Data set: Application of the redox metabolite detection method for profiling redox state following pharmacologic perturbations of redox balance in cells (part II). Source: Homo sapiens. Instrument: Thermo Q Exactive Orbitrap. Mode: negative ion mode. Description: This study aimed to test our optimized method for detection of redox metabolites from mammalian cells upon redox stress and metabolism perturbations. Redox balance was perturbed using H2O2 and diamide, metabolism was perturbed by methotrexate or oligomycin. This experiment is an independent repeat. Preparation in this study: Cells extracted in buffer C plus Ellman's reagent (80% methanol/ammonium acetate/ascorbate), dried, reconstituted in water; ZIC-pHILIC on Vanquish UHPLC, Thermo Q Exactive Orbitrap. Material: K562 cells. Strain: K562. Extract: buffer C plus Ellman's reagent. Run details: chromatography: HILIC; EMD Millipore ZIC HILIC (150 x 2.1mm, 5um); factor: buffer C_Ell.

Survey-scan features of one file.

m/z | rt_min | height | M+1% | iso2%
643.120 | 11.56 | 3.1e5 | 29 | 16
152.989 | 11.56 | 2.9e5 | - | -
321.055 | 11.56 | 1.1e5 | 30 | -
532.842 | 11.56 | 9.1e4 | - | -
230.997 | 11.56 | 8.5e4 | - | -
246.992 | 11.56 | 6.4e4 | - | -
149.009 | 11.59 | 2.6e5 | - | -
434.865 | 11.59 | 1.6e5 | - | -
205.160 | 11.59 | 9.9e4 | - | -
146.046 | 11.63 | 3.3e5 | - | -
190.036 | 11.63 | 1.0e5 | - | -
554.826 | 11.63 | 6.2e4 | - | -
238.911 | 11.63 | 6.2e4 | - | -
91.022 | 11.67 | 9.3e5 | - | -
336.888 | 11.67 | 2.0e5 | - | -
465.983 | 11.67 | 1.9e5 | - | -
338.067 | 11.67 | 1.2e5 | 17 | -
136.962 | 11.67 | 6.7e4 | - | -
385.063 | 11.67 | 6.4e4 | - | -
456.847 | 11.67 | 6.1e4 | - | -
133.014 | 11.70 | 6.7e5 | - | -
168.982 | 11.70 | 4.5e5 | - | -
152.989 | 11.70 | 2.9e5 | - | -
367.053 | 11.70 | 1.9e5 | - | -
220.900 | 11.70 | 9.8e4 | - | -
259.013 | 11.70 | 6.4e4 | - | -
239.140 | 11.70 | 5.8e4 | - | -
374.998 | 11.72 | 8.4e5 | 10 | 3
94.981 | 11.74 | 9.5e5 | - | -
199.970 | 11.74 | 6.9e5 | - | -
158.944 | 11.74 | 9.8e4 | - | -
118.051 | 11.74 | 7.3e4 | - | -
380.544 | 11.74 | 7.0e4 | - | -
187.025 | 11.74 | 6.7e4 | - | -
213.186 | 11.74 | 5.8e4 | - | -
384.912 | 11.76 | 7.7e4 | - | -
352.969 | 11.78 | 2.9e5 | - | -
343.008 | 11.78 | 2.8e5 | 9 | -
205.036 | 11.78 | 2.6e5 | - | -
236.024 | 11.78 | 1.9e5 | 12 | -
